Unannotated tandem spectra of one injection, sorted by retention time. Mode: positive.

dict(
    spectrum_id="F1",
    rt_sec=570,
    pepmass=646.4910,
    ms2=[(646.494,100),(644.972,13),(413.299,12),(195.131,10)]
)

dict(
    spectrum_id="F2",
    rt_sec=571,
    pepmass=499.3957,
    ms2=[(499.395,100),(459.320,14),(496.574,8),(460.320,6),(206.100,4),(497.356,4),(497.584,4),(478.341,3)]
)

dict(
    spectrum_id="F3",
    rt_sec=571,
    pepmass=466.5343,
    ms2=[(466.533,100),(464.208,8)]
)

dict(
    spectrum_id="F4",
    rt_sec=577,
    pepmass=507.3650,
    ms2=[(507.367,100),(193.117,17),(200.165,13),(277.211,12),(293.169,12),(312.148,12),(405.263,12),(489.355,10),(396.253,10),(393.257,9),(297.253,9),(111.118,8),(237.106,7),(363.255,6),(149.137,6),(381.261,6),(259.170,6),(464.340,5)]
)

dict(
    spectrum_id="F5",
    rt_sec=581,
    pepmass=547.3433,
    ms2=[(547.345,100),(545.429,14),(545.367,9),(191.178,7),(149.132,7),(544.431,5),(468.360,4)]
)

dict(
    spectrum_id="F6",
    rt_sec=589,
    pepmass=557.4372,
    ms2=[(557.438,100),(156.142,6),(555.359,5)]
)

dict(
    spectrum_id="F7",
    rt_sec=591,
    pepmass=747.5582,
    ms2=[(747.560,100),(413.269,18),(184.072,9),(575.501,9),(743.609,8),(745.428,8),(175.138,7),(666.438,7),(233.175,7),(576.508,7),(621.408,6),(745.583,6),(259.245,6),(337.269,6),(324.254,6),(745.484,6),(415.168,6),(567.360,5),(733.472,5),(744.604,5),(729.434,5),(745.543,5),(497.329,5),(737.511,5),(730.447,5),(389.237,4),(465.267,4),(433.276,4)]
)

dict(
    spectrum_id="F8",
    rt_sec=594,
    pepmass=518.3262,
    ms2=[(518.325,100),(516.364,20),(210.092,11),(406.204,7),(515.364,7),(284.119,5)]
)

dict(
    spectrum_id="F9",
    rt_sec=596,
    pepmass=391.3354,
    ms2=[(391.338,100),(149.023,46),(157.100,25),(159.116,19),(142.081,9),(167.035,5)]
)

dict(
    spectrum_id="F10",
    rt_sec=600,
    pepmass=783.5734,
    ms2=[(393.296,100),(413.264,64),(394.297,25),(414.270,22),(184.073,12),(301.141,7),(291.219,7),(395.305,7),(781.529,5),(259.133,5),(781.573,5),(117.093,5),(173.120,5),(433.265,5),(359.256,5),(107.055,4),(783.569,4),(393.387,4),(161.114,4),(302.145,4),(724.492,4),(159.103,4),(219.157,4),(243.153,3),(607.407,3),(434.325,3),(415.272,3),(103.072,3)]
)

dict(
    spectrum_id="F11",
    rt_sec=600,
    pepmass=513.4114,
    ms2=[(513.411,100),(489.796,7),(413.259,5),(274.801,4)]
)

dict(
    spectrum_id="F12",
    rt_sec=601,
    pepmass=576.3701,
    ms2=[(576.370,100),(361.235,49),(387.252,23),(362.238,12),(216.143,6),(388.254,4),(191.181,4),(363.238,3),(218.139,2),(210.095,2),(464.242,2),(217.147,2),(259.207,2),(211.096,2),(212.108,2),(254.099,2),(105.069,1),(249.108,1),(342.175,1),(516.370,1),(574.402,1),(574.468,1),(413.262,1)]
)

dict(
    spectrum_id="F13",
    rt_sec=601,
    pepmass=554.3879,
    ms2=[(216.142,100),(217.145,16),(233.189,11),(160.077,10),(278.212,6),(165.120,5),(277.216,5),(131.085,4),(218.138,4),(413.262,4),(536.452,4)]
)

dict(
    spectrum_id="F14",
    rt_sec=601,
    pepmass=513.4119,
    ms2=[(513.413,100)]
)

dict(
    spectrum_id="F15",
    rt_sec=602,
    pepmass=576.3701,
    ms2=[(576.369,100),(361.235,38),(387.250,20),(362.239,9),(216.141,7),(388.252,6),(217.145,2),(363.241,2),(218.138,2),(210.091,1),(275.124,1),(389.253,1),(211.099,1),(516.366,1),(249.110,1),(212.105,1),(157.061,1),(250.112,1),(370.196,1),(191.181,1)]
)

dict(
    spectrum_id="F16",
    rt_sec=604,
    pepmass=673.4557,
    ms2=[(338.340,100),(571.354,31),(173.132,30),(339.340,23),(673.462,22),(671.434,13),(255.213,12),(253.189,10),(187.110,10),(321.311,10),(357.242,8),(303.302,8),(135.118,7),(195.169,7),(542.217,6),(373.243,6),(103.089,5),(107.083,5),(114.086,5),(547.338,5)]
)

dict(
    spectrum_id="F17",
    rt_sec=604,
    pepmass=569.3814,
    ms2=[(216.141,100),(217.142,11),(277.217,8),(569.382,8),(567.323,7),(230.145,5),(172.114,5)]
)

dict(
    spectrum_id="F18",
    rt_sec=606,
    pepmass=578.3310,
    ms2=[(578.330,100),(576.368,44),(361.234,34),(405.206,22),(503.242,7),(362.240,7),(216.143,6),(172.113,6),(406.209,5),(157.059,5),(387.251,5),(388.253,4),(504.245,4),(343.219,4),(116.055,4),(421.232,4),(246.157,3),(207.102,3),(535.269,3),(407.211,3),(249.113,3),(228.148,3),(559.339,3),(159.121,2),(575.400,2),(218.113,2)]
)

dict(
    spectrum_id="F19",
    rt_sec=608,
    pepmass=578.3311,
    ms2=[(576.369,100),(578.331,68),(361.234,38),(405.204,18),(387.250,17),(362.233,11),(243.209,9),(503.240,7),(228.151,6),(406.210,6),(576.493,6),(388.256,5),(315.199,5),(116.047,4),(216.141,4),(331.234,4)]
)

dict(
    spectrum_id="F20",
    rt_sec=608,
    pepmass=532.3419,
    ms2=[(532.345,100),(317.208,14),(216.143,10),(343.223,8),(251.179,8),(453.784,8),(344.226,6),(185.130,5),(530.459,4)]
)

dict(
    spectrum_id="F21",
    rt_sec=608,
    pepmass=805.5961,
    ms2=[(413.267,100),(805.600,39),(414.271,23),(301.139,17),(184.072,16),(415.272,15),(621.415,12),(175.131,9),(803.576,9),(737.503,7),(679.461,7),(709.486,6),(453.294,6),(575.372,6),(415.359,6),(302.141,6),(459.295,6),(433.272,6),(801.636,6),(430.232,6),(767.513,6),(179.115,5),(186.073,5),(115.076,5),(724.497,5),(802.636,5),(117.091,5)]
)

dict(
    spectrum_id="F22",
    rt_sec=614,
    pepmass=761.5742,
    ms2=[(761.573,100),(500.391,29),(184.073,19),(236.150,14),(665.447,13),(501.398,12),(186.122,10),(237.155,10),(611.420,10),(137.059,10),(607.400,9),(575.506,9),(533.842,9),(291.219,9),(191.129,9),(351.284,9),(219.165,9),(554.384,9),(505.329,8),(585.444,8),(758.570,8),(413.265,8),(759.484,8),(375.245,7),(759.565,7),(482.382,7),(757.618,7),(249.169,7)]
)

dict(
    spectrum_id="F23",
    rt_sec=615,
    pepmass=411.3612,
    ms2=[(411.358,100),(395.367,48),(135.118,46),(393.355,39),(201.164,27),(317.284,26),(123.116,25),(161.135,25),(157.100,24),(95.086,23),(129.072,22),(215.180,22),(109.102,21),(117.068,21),(172.113,21),(329.280,20),(396.367,19),(301.137,19),(159.117,18),(119.081,17),(173.141,17),(409.347,15),(142.078,14),(147.119,13),(131.083,13),(155.141,12),(199.143,12)]
)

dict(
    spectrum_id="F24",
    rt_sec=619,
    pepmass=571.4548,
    ms2=[(571.455,100),(216.139,11),(231.143,6),(413.349,4),(569.399,4)]
)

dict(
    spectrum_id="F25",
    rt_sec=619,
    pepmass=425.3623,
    ms2=[(425.360,100),(187.144,10),(135.120,8),(162.139,8),(377.221,7),(407.367,7),(361.211,6),(109.103,5),(343.304,5),(423.344,4),(359.216,4),(147.113,4)]
)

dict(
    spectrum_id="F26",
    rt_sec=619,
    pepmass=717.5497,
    ms2=[(717.551,100),(715.454,19),(254.098,18),(172.095,11),(101.093,8),(173.122,7),(459.307,7),(117.091,7),(161.117,7),(509.286,7),(533.353,6),(219.161,6),(651.438,6),(389.248,5),(186.123,5),(363.906,5),(679.466,5),(665.444,5),(507.304,5),(123.086,5),(345.219,5),(714.447,5)]
)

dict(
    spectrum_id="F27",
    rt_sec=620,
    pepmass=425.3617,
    ms2=[(425.362,100),(137.131,8),(233.193,8),(423.359,6),(189.123,5),(407.367,5),(123.116,5),(187.145,4),(205.191,4),(135.122,4),(227.155,4),(245.230,4),(397.225,4),(161.134,4),(190.105,3),(203.178,3),(255.219,3),(191.182,3),(116.986,3),(133.101,3),(341.207,3),(119.084,3),(253.195,3)]
)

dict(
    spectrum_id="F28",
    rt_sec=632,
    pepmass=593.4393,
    ms2=[(593.438,100),(379.241,22),(211.058,17),(172.095,14),(254.101,12),(449.321,11),(173.105,10),(421.285,9),(139.035,9),(337.192,9),(381.221,9),(226.077,8),(393.260,8),(591.423,8),(479.336,8),(398.217,7),(182.048,7),(198.047,7),(323.219,7),(341.174,7),(138.029,6),(282.138,6),(366.233,6),(186.109,6),(519.362,6),(181.049,5),(575.437,5),(489.308,5)]
)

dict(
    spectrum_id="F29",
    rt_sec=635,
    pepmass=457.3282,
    ms2=[(457.328,100),(415.315,11),(416.320,7),(454.375,6),(455.210,5),(417.325,4),(455.316,4)]
)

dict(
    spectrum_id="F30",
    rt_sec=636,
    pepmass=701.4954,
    ms2=[(701.493,100),(459.273,23),(389.195,19),(387.249,11),(241.102,10),(487.296,9),(422.191,8),(197.077,8),(169.046,7),(529.350,7),(343.222,6),(228.150,6),(473.284,6),(153.049,6),(683.480,6),(268.114,6),(460.273,6),(388.256,5),(345.234,5),(172.095,5),(390.197,5),(403.252,4),(315.194,4),(186.111,4),(213.073,4),(376.187,4),(698.447,4),(161.119,4)]
)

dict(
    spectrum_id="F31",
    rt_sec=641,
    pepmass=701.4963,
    ms2=[(571.363,100),(701.498,99),(572.363,28),(573.366,16),(387.244,8),(337.102,8),(273.181,8),(366.208,8),(205.144,7),(233.175,7),(698.442,7),(277.138,6),(389.194,5),(458.393,5),(683.436,5),(698.537,5),(119.090,5),(459.280,5),(559.367,5),(699.485,5),(229.161,5),(391.255,5),(506.341,4)]
)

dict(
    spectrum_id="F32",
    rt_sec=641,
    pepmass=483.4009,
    ms2=[(483.401,100),(481.553,14),(254.101,12),(480.551,12),(441.292,5)]
)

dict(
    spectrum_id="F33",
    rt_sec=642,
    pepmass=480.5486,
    ms2=[(480.549,100),(195.124,23),(279.221,18),(122.105,18),(294.228,15),(272.148,10),(293.230,9)]
)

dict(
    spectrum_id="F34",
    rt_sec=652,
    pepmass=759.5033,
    ms2=[(445.292,100),(759.502,79),(361.199,31),(446.298,27),(277.142,13),(447.289,10),(362.202,8),(665.444,8),(233.172,8),(433.274,7),(445.348,7),(161.119,7),(613.400,6),(349.195,5),(359.256,5),(707.449,5),(151.072,5),(607.399,5),(360.267,5),(375.247,5),(674.464,5),(101.058,5),(741.489,5),(757.544,5),(117.094,4),(621.414,4),(589.410,4),(402.270,4)]
)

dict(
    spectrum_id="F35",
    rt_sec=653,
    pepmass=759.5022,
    ms2=[(361.199,100),(759.502,81),(362.203,30),(445.292,28),(446.299,13),(363.205,7),(117.091,7),(233.175,7),(277.142,6),(275.162,6),(482.314,5),(511.332,5),(518.345,5),(569.413,4),(533.338,4),(709.472,4),(389.250,4),(477.295,4),(656.471,4),(291.155,4),(679.469,4),(447.296,4),(562.370,4),(607.401,4),(504.334,4),(505.341,3),(161.119,3),(263.124,3)]
)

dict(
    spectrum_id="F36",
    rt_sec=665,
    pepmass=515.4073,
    ms2=[(515.407,100),(193.120,82),(237.110,61),(238.109,12),(194.123,11),(237.067,8),(319.791,8),(336.795,6),(453.169,5),(453.780,5),(471.795,5)]
)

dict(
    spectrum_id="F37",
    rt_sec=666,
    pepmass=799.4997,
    ms2=[(799.499,100),(563.378,13),(621.415,10),(797.488,10),(175.132,9),(695.458,9),(482.315,8),(161.122,8),(599.396,8),(673.473,7),(665.452,7),(521.339,7),(402.257,7),(797.821,7),(585.383,7),(648.417,7),(606.395,7),(607.414,6),(663.422,6),(564.377,6),(632.468,6),(796.565,6),(737.496,6),(277.197,6),(453.293,6),(519.851,6),(489.825,6),(577.372,5)]
)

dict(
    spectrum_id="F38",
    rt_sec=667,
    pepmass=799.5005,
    ms2=[(799.498,100),(115.076,13),(505.334,13),(797.473,11),(555.353,11),(795.538,11),(103.076,10),(313.195,9),(796.580,9),(533.343,9),(161.117,8),(797.508,8),(797.601,8),(651.436,8),(409.271,8),(561.367,8),(671.456,7),(724.511,7),(147.101,7),(751.505,7),(781.521,7),(431.279,6),(173.118,6),(679.468,6),(448.302,6),(664.442,6),(594.400,6),(157.116,6)]
)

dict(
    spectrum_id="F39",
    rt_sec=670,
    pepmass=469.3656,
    ms2=[(469.367,100),(466.532,15),(467.539,11),(467.372,6),(197.108,3),(172.099,3)]
)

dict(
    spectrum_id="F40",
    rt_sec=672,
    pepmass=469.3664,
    ms2=[(469.365,100),(466.533,21),(467.535,13),(467.377,8),(254.105,7),(172.094,5)]
)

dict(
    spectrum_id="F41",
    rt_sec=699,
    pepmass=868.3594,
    ms2=[(593.275,100),(592.266,40),(594.275,38),(533.251,36),(665.443,25),(175.131,21),(549.352,17),(795.545,17),(607.408,15),(723.485,15),(666.445,15),(737.503,14),(534.255,13),(627.417,13),(233.176,12),(650.440,12),(115.075,12),(313.199,12),(767.498,12),(495.320,12),(664.927,11),(781.513,11),(117.091,11),(491.329,11),(651.430,10),(277.196,10),(622.409,10),(390.248,10)]
)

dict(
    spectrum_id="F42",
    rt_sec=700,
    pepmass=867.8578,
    ms2=[(593.272,100),(533.255,57),(594.277,39),(607.404,37),(767.515,35),(665.440,34),(592.265,33),(679.453,24),(433.278,21),(563.379,21),(447.288,21),(865.613,20),(622.412,20),(823.314,19),(737.498,18),(185.117,18),(663.947,17),(487.322,17),(627.913,17),(738.504,17),(865.688,16),(175.133,16),(161.117,16),(865.491,15),(505.348,15),(583.909,15),(649.421,15),(664.421,15)]
)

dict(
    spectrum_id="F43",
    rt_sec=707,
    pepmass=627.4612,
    ms2=[(627.461,100),(625.477,6),(277.210,5),(228.148,4),(624.513,3)]
)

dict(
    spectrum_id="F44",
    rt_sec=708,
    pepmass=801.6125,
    ms2=[(801.610,100),(257.151,37),(342.239,19),(412.281,15),(368.254,11),(355.246,11),(427.305,10),(371.239,10),(370.235,9),(397.298,8),(313.197,8),(372.251,7),(343.238,7),(426.296,6),(607.401,6),(439.269,6),(633.495,6),(562.367,6),(490.299,6),(175.133,6),(225.141,6),(164.104,5),(345.191,5),(591.388,5),(428.310,5),(326.243,5),(258.157,5),(634.424,5)]
)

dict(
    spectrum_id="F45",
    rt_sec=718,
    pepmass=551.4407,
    ms2=[(551.442,100),(548.469,15),(460.378,4)]
)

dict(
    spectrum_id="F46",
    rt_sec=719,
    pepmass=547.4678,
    ms2=[(547.468,100),(547.567,5),(546.368,4),(547.214,3)]
)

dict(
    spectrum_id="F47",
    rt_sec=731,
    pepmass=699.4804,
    ms2=[(699.481,100),(613.445,23),(614.447,16),(527.409,8),(664.426,5),(631.468,5),(195.064,4),(572.382,4),(663.415,3),(696.451,3),(528.411,3),(633.516,3),(697.626,3),(563.380,3),(696.528,3),(615.454,2),(491.318,2),(489.327,2),(572.504,2)]
)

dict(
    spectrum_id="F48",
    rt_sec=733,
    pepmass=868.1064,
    ms2=[(593.275,100),(592.270,29),(594.279,22),(533.258,16),(143.105,9),(723.480,9),(563.376,9),(720.481,9),(533.330,9),(103.076,8),(161.114,8),(839.573,8),(117.093,8),(607.407,7),(129.094,7),(663.440,7),(173.114,7),(825.566,7),(491.325,7),(534.261,7),(738.503,7),(233.177,6),(445.274,6),(627.414,6),(853.579,6),(642.933,6),(795.531,6),(598.388,6)]
)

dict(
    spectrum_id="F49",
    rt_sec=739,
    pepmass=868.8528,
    ms2=[(593.276,100),(592.266,50),(533.258,40),(594.281,38),(549.361,20),(505.340,18),(161.118,18),(331.209,18),(447.285,17),(621.421,17),(781.525,15),(772.523,14),(101.061,14),(598.394,14),(482.808,14),(651.416,13),(491.320,13),(865.624,12),(175.131,12),(563.377,11),(219.162,11),(431.291,11),(839.551,11),(373.219,11),(868.856,11),(827.566,11),(767.495,11),(865.672,10)]
)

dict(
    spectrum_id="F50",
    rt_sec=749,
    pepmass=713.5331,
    ms2=[(713.534,100),(563.374,13),(607.399,10),(576.380,7),(576.888,7),(266.176,6),(453.294,6),(649.424,6),(621.419,6),(506.335,6),(549.349,5),(430.271,5),(709.586,5),(331.229,5),(651.422,5),(709.467,5),(620.406,5),(493.326,5),(453.794,5),(627.419,5),(424.278,5),(665.436,5),(431.289,4),(526.843,4),(711.562,4),(633.414,4),(648.421,4)]
)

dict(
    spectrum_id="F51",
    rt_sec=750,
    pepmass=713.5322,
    ms2=[(713.533,100),(598.396,7),(627.407,7),(563.380,7),(569.875,6),(482.310,6),(465.299,5),(511.329,5),(710.568,5),(223.809,5),(310.281,5),(402.256,5),(665.450,5),(607.413,4),(186.128,4),(311.200,4),(680.460,4),(549.351,4),(259.174,4),(351.223,4),(576.395,4),(711.423,4),(427.275,4),(453.797,4),(536.341,4)]
)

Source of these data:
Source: Cyanobacteria
Mass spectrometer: maXis
Title: Cyanobacteria Plate 32 33 34
Accession: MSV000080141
